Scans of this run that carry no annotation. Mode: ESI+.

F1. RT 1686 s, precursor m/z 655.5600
371.3096 ... 100
341.3048 ... 93
599.3950 ... 62
637.6272 ... 40
342.2869 ... 32
267.2312 ... 29
297.2427 ... 27
203.1547 ... 27
638.4465 ... 24
315.2563 ... 23
201.1473 ... 22
215.1481 ... 21
145.0708 ... 19
370.3072 ... 18
581.5259 ... 17
171.0924 ... 17
369.2988 ... 17
173.0878 ... 16
187.1287 ... 16
185.1007 ... 15
159.0880 ... 15
213.1169 ... 14

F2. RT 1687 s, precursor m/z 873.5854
184.0731 ... 100
283.0187 ... 35
222.0128 ... 15
185.0769 ... 12
674.5132 ... 7
269.2248 ... 6
287.2395 ... 6
591.5300 ... 6
193.1953 ... 5
377.0078 ... 5
359.8914 ... 5
841.5238 ... 5
510.1807 ... 5
768.8359 ... 5
634.5555 ... 4
474.0959 ... 4
144.0882 ... 4
340.2754 ... 4
615.0145 ... 4
685.6111 ... 4
184.9236 ... 4
122.9171 ... 4

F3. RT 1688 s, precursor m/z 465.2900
465.2921 ... 100
365.2027 ... 31
427.3179 ... 22
364.2087 ... 7
428.3209 ... 6
435.2808 ... 3
429.3245 ... 2
363.2054 ... 2
447.2824 ... 2
327.2285 ... 2
184.0730 ... 1
210.1854 ... 1
124.9998 ... 1
409.3098 ... 1
434.2854 ... 1
383.2130 ... 1

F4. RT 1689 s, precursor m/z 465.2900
365.2106 ... 100
427.3298 ... 68
465.2957 ... 62
447.3672 ... 51
409.2521 ... 22
429.3788 ... 16
364.1916 ... 15
435.2798 ... 13
428.3227 ... 9
446.4912 ... 9
210.1641 ... 8
256.2639 ... 5
448.3680 ... 5
363.1782 ... 4
395.2940 ... 3
383.3653 ... 3
391.3283 ... 3
353.2567 ... 3
210.9990 ... 2
419.4543 ... 2
255.2655 ... 2
327.2267 ... 2

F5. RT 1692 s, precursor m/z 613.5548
269.1710 ... 100
327.2572 ... 80
557.2961 ... 47
595.3770 ... 40
203.1025 ... 36
309.2159 ... 23
287.1789 ... 23
596.2604 ... 19
271.1767 ... 17
381.2996 ... 15
171.0575 ... 12
253.1955 ... 12
199.0338 ... 9
343.3147 ... 9
157.0574 ... 9
291.3434 ... 8
201.1015 ... 8
241.1283 ... 7
345.3024 ... 7
213.1266 ... 7
183.1772 ... 6
131.0532 ... 6

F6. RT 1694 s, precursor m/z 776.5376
577.5411 ... 100
591.5662 ... 74
758.5984 ... 34
183.9985 ... 11
578.2188 ... 5
496.4164 ... 3
392.3566 ... 2
635.5892 ... 1
742.5944 ... 1

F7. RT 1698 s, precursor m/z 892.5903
763.3554 ... 100
707.3074 ... 86
745.4227 ... 54
819.4268 ... 50
557.2034 ... 33
689.3518 ... 33
501.1512 ... 33
801.4993 ... 26
651.2490 ... 25
857.6022 ... 18
539.2792 ... 11
483.1799 ... 11
633.3083 ... 8
874.7451 ... 8
875.5766 ... 7
595.2895 ... 6
323.1671 ... 5
764.0025 ... 3
863.6982 ... 3
341.1071 ... 2
267.0920 ... 2
445.1660 ... 2

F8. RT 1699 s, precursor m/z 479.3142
423.2564 ... 100
293.1239 ... 21
461.3733 ... 13
237.0784 ... 7
443.3860 ... 4
460.5238 ... 4
433.2144 ... 3
424.3831 ... 2
419.3531 ... 2
462.2914 ... 2
422.3031 ... 2
316.2913 ... 2
367.1883 ... 2
409.2123 ... 2
255.2431 ... 1

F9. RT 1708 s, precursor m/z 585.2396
568.1494 ... 100
211.1431 ... 26
339.9642 ... 19
297.1382 ... 1
529.4722 ... 1
566.3165 ... 1

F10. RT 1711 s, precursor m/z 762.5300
577.5314 ... 100
184.0053 ... 39
744.6016 ... 10
185.0059 ... 5
578.2074 ... 5
621.5422 ... 4
480.2903 ... 2
424.2601 ... 2
339.2505 ... 1
186.0008 ... 1
523.4253 ... 1
522.3519 ... 1

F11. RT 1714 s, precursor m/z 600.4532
313.2345 ... 100
544.3890 ... 82
314.2519 ... 60
582.3263 ... 44
583.4262 ... 26
543.3856 ... 24
263.1479 ... 9
270.2612 ... 7
387.2885 ... 7
269.2755 ... 6
488.4173 ... 6
203.2073 ... 5
499.3978 ... 5
565.3959 ... 4
251.1811 ... 3
311.2523 ... 3
367.3387 ... 3
341.2947 ... 3
540.5753 ... 3
288.2762 ... 3
312.2859 ... 3
344.2994 ... 2

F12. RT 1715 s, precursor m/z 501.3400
445.2777 ... 100
444.2739 ... 33
191.1429 ... 31
389.2151 ... 15
465.2927 ... 11
401.1790 ... 11
388.2110 ... 10
463.2947 ... 10
471.3790 ... 5
427.2408 ... 5
255.1137 ... 4
241.2168 ... 3
472.3830 ... 2
443.2730 ... 2
199.0506 ... 2
483.3111 ... 2
371.1758 ... 1
387.1950 ... 1
427.3121 ... 1

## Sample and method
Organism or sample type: Homo sapiens
Acquired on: LTQ Orbitrap Velos
Preparation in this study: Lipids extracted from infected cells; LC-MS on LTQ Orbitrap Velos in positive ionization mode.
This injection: material: cells; dose: MOI 5; time: 0 h post-infection; strain: 2B4; treatment: icSARS-CoV delta ORF6 mutant infection; method: lipidomics, positive ionization, LTQ Orbitrap Velos
Dataset: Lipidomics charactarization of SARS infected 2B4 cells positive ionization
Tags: proteomics
MassIVE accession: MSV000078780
